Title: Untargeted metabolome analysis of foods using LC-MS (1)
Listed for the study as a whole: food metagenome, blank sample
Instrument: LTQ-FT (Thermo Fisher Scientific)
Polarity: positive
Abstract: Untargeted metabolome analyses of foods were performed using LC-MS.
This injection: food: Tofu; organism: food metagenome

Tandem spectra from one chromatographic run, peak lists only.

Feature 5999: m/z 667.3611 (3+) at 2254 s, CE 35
521.0212 100
591.7840 12
700.6487 10
732.4502 10
886.8101 29
943.5008 10
960.5510 20
1945.3528 9
1986.1981 8
1998.4900 12

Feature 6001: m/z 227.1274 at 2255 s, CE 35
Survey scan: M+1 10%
84.8784 3
163.0580 2
167.1099 4
191.1258 36
209.0495 100

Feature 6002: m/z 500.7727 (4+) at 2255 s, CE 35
347.6892 14
431.3613 5
472.4477 6
480.8244 18
481.4576 8
521.0334 100
570.6472 16
591.6841 35
1966.9172 6
1983.8700 5

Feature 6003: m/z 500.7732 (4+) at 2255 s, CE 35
347.6750 12
431.2811 5
472.5901 10
480.7361 15
481.3546 7
521.0431 100
570.3935 12
571.0109 6
591.5744 35
1956.3088 4

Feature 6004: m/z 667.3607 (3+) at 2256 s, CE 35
521.0142 100
570.5765 7
591.5735 14
732.4968 10
886.8128 29
943.4978 9
960.4592 20
961.5078 9
1040.6157 8
1988.0797 7

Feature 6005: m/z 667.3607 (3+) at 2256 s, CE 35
521.1270 100
591.7637 23
700.6126 7
732.4931 9
886.8151 19
943.4749 9
960.5635 17
961.5264 8
1040.5934 9
1998.0878 9

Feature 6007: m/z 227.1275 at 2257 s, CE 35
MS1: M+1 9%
84.8979 4
167.0326 4
191.0726 35
209.1397 100

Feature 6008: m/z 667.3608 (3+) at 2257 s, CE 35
521.0139 100
591.5756 16
700.6695 13
732.5033 8
886.8594 31
960.5002 18
1040.6101 12
1939.5159 8
1988.0242 14
1989.4537 19

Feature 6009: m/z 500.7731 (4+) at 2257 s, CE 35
347.7321 14
431.3187 6
472.4095 8
480.9876 27
521.0354 100
521.9639 11
570.5585 13
591.5982 26
592.2408 7
1986.9972 8

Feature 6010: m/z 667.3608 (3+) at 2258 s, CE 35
521.0643 100
521.9621 10
591.5536 11
700.5829 9
732.5293 8
886.8381 24
943.5146 10
960.5024 19
961.5259 9
1040.6837 8

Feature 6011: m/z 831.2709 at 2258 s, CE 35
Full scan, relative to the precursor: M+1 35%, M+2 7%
281.0304 9
442.1663 12
443.1357 100
603.9883 2
668.1588 3

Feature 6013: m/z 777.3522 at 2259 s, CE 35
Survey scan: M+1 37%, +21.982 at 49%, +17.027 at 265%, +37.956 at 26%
536.0333 33
629.5029 36
653.8730 38
699.5041 52
726.4527 35
746.5674 32
757.2943 43
758.5584 100
761.7286 58
764.5042 53

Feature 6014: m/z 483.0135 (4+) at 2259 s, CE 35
324.0170 22
417.4425 13
431.3962 16
436.9543 47
467.2088 14
472.3189 21
534.9981 50
567.9020 100
588.3966 14
1907.6350 15

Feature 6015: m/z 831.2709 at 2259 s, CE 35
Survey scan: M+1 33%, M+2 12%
250.8371 2
281.0932 12
441.4380 4
442.3058 16
443.1578 100
604.0711 2
668.0067 3

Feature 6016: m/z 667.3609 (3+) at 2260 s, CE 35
521.0473 100
521.9917 14
591.6954 15
700.6342 10
732.4694 10
886.8627 21
887.8824 9
943.4363 9
960.4896 18
961.5925 9

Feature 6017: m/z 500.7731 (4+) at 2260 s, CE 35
347.7390 15
417.4660 4
431.3774 8
472.3553 7
480.9658 26
521.0779 100
522.0145 8
570.5328 15
591.7085 40
1955.9130 4

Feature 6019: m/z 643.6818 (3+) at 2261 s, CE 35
485.5875 100
567.9046 10
732.4473 7
851.1859 22
852.0886 14
872.6415 7
960.5462 26
961.6076 11
969.6342 11
1917.2206 12

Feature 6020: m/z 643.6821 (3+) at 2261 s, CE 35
485.4993 100
567.9873 7
665.1556 7
732.4532 10
851.0453 15
851.6641 18
872.5674 7
960.4915 22
961.5594 9
969.5942 15

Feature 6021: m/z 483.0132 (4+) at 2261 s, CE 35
324.1289 24
373.3076 8
417.4771 10
431.3962 12
436.9327 38
472.2679 14
473.1016 9
535.0076 41
567.9748 100
861.5218 8

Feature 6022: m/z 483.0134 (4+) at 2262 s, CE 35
324.0498 28
417.4170 10
431.3535 14
436.9641 38
467.1203 11
472.3130 16
535.0362 41
567.8958 100
588.3315 11
832.4860 10

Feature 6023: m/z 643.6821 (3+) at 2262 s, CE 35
485.5379 100
567.9841 9
665.1609 8
732.5526 6
851.3787 24
852.2919 7
872.6542 8
960.5110 22
961.5434 11
969.5970 12

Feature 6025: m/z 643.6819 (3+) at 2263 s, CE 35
485.5241 100
567.9639 7
732.5341 6
851.0651 12
851.7778 20
872.5796 9
960.5745 20
961.4648 10
969.5516 14
970.6312 7

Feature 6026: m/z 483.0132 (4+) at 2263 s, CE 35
324.0802 17
431.3058 15
436.9238 38
467.0289 10
472.4574 21
535.0370 43
567.9733 100
588.3039 7
832.3163 12
844.4502 7

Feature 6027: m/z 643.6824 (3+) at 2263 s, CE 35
485.5228 100
567.8517 7
665.0723 5
732.5223 11
851.3541 29
872.5107 8
960.5118 22
961.5301 9
969.5693 13
970.6666 6

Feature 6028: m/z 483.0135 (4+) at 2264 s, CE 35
323.9958 19
417.4002 12
431.2830 15
436.9051 44
472.4490 20
534.8743 33
535.5104 13
567.8887 100
588.2835 11
861.4871 11

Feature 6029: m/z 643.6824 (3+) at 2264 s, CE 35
485.5370 100
486.5675 9
567.9893 9
732.4452 6
851.3725 28
852.2501 8
872.5176 6
960.5493 26
961.6306 10
969.5967 12

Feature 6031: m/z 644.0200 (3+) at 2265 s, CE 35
485.5332 100
486.3845 8
567.9612 11
732.4629 9
851.3718 23
872.6324 10
960.5315 22
961.5344 9
969.5837 14
970.5723 8

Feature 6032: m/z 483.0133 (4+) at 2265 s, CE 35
324.0750 27
417.4812 12
431.2042 11
436.9363 42
466.9971 12
472.2650 15
535.0833 44
567.9758 100
588.3557 9
832.3961 10

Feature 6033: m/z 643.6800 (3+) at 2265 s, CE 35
485.5309 100
567.9709 12
732.5628 9
851.0761 17
851.8240 15
872.5443 9
960.5496 26
961.5084 10
969.6248 13
970.6712 6

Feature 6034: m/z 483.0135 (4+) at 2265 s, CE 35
323.9780 26
431.3781 18
437.0218 41
467.0229 11
472.4284 18
534.9374 27
535.5639 14
568.0391 100
832.3315 10
1917.2961 14

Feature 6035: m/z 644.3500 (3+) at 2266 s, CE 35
485.5530 100
486.5491 8
567.8622 7
732.5377 7
851.3128 24
852.3103 9
872.6467 8
960.4917 21
961.5501 10
969.6285 10

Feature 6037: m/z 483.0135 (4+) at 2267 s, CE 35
324.0594 22
417.2849 7
431.4863 15
436.9458 35
467.0574 9
472.3725 17
535.0933 37
568.1473 100
588.3878 8
832.3853 7

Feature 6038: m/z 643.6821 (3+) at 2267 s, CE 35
326.2762 44
411.3387 25
439.2390 66
485.7393 70
486.5601 53
522.3047 54
540.3873 100
609.4171 27
627.3638 46
852.3682 32

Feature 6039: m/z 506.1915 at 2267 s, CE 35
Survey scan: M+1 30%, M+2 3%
269.2205 2
315.1821 100
460.2294 10
461.3118 34
478.2873 74
488.3469 9
489.2199 70

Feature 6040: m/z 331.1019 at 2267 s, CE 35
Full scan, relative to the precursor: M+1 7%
126.9738 100
186.9320 2
204.8240 5
213.1005 6
313.1848 3

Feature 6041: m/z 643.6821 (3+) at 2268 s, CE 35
485.5545 100
486.5093 14
568.1592 13
732.4178 7
851.4385 18
852.2691 12
960.5284 18
961.4864 16
969.5693 9
970.5886 7

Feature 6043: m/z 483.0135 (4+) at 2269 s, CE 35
324.0709 21
373.3467 8
431.3588 16
436.9662 33
472.9450 12
535.0618 38
568.0298 100
588.2599 10
832.3772 10
861.5200 6

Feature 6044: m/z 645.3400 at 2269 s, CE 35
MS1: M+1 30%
326.2441 43
411.2065 26
439.2198 70
485.7222 100
486.5626 53
522.3924 56
540.3000 93
568.6920 16
609.3998 28
627.3287 51

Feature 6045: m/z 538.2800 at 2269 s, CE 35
167.0233 15
191.0327 15
209.0688 100
226.9858 13
289.1584 12
366.8544 16
391.4777 28
502.8644 29
515.5164 34
521.2715 13

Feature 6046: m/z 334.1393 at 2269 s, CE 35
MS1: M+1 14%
188.0805 50
204.9913 100
316.2050 3
317.1832 6

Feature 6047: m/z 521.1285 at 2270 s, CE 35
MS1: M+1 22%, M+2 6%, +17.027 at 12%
415.2643 6
472.4874 8
475.1539 3
485.2797 8
486.2673 4
503.1352 100
505.0554 3
513.0213 3

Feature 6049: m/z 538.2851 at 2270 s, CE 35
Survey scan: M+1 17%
209.0390 78
226.8521 86
238.9484 16
341.1843 23
345.3849 12
357.0432 21
389.1445 10
404.3194 11
405.3059 11
520.8880 100

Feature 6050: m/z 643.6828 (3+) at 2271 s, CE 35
326.1809 46
411.2366 23
439.2135 56
485.7083 54
486.5380 44
522.2499 54
540.2623 100
609.3376 30
627.3298 41
852.3754 23

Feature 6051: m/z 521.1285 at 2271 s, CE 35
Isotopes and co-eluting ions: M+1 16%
297.0665 2
412.0131 2
415.0500 5
472.3839 6
475.0345 6
476.4484 4
485.2128 6
496.8708 3
503.2672 100

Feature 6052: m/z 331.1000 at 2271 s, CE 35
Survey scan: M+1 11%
126.9842 100
144.8840 6
187.0466 2
204.8921 6
295.0626 4
303.1341 3

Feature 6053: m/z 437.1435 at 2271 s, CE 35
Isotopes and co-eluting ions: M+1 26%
299.0407 8
307.1130 10
317.1041 60
323.0926 9
341.1375 16
365.0795 10
371.1071 13
383.1228 36
401.2035 23
419.1703 100

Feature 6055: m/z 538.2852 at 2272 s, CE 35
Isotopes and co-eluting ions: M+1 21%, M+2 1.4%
209.1341 100
226.9763 42
409.0929 13
481.3214 9
492.7139 9
502.4003 10
520.3516 32
521.2701 16
525.8823 19
530.8006 10

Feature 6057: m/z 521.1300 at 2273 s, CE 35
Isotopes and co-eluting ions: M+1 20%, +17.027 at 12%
297.1405 3
415.0410 4
472.3318 10
475.2420 8
476.7620 3
485.3375 6
503.1282 100
512.6658 5

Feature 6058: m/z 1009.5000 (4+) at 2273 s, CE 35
1126.6448 43
1170.3091 21
1246.0916 57
1270.1387 100
1899.8436 44
1925.0896 21
1983.6212 53
1987.4047 42
1991.7072 28
1997.0582 53

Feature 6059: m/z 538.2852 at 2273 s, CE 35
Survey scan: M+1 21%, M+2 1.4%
210.1163 31
346.9995 36
377.2310 25
430.2255 100
445.5059 36
479.0644 25
513.1732 30
521.1746 37
527.2426 32
530.3452 58

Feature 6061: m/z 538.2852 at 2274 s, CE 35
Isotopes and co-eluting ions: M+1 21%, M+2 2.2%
209.1445 91
210.0923 49
359.7061 54
370.3352 100
431.7769 33
443.2510 92
499.8066 27
521.0342 85
522.1194 59
530.3987 27

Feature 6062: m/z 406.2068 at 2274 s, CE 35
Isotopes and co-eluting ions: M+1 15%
213.1258 5
227.1130 100
325.3234 4
359.9066 8
365.0010 11
369.1025 5
370.9066 3
384.2088 4
388.4737 32
389.1049 7

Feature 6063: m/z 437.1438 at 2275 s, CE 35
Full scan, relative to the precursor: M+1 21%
281.1446 11
299.0185 11
317.0574 65
323.0862 10
341.0448 19
365.1517 9
371.1119 12
383.0680 31
401.1567 19
419.1402 100

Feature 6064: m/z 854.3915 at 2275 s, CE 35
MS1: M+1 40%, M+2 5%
565.1790 5
608.2927 6
681.1538 12
707.6279 4
725.1890 100
765.3120 24
792.4708 12
801.8712 5
810.4449 5
818.3290 5

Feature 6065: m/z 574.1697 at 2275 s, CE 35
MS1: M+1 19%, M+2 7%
347.0997 3
393.8400 5
424.1330 11
442.1377 100
469.8162 3
496.8817 3
519.9612 3
544.2682 3
555.2585 3
556.1961 9

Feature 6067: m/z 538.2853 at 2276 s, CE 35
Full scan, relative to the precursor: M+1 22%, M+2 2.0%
208.9911 29
210.1601 100
227.2089 30
371.8077 19
430.6954 26
489.5046 19
490.2283 20
517.0086 20
521.3434 45
529.4688 24

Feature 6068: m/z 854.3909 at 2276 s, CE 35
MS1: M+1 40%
608.0543 7
655.2477 2
681.1158 9
723.7571 12
725.2228 100
765.1993 13
771.0810 3
818.2748 3
836.3918 6
842.5256 5

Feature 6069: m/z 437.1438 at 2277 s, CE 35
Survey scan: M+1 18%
281.1086 10
299.1478 9
317.0555 70
323.1763 12
341.1310 24
365.1389 13
371.0929 8
383.1380 36
401.0971 19
419.1696 100

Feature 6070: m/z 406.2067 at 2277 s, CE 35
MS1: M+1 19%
212.9189 3
227.0121 100
348.9196 3
360.0337 13
363.2798 2
365.0331 28
382.3094 2
388.1185 9
388.7329 33
396.3868 2

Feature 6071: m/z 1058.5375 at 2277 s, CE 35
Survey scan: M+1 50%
488.6158 49
697.5701 70
956.1526 100
1041.6541 61
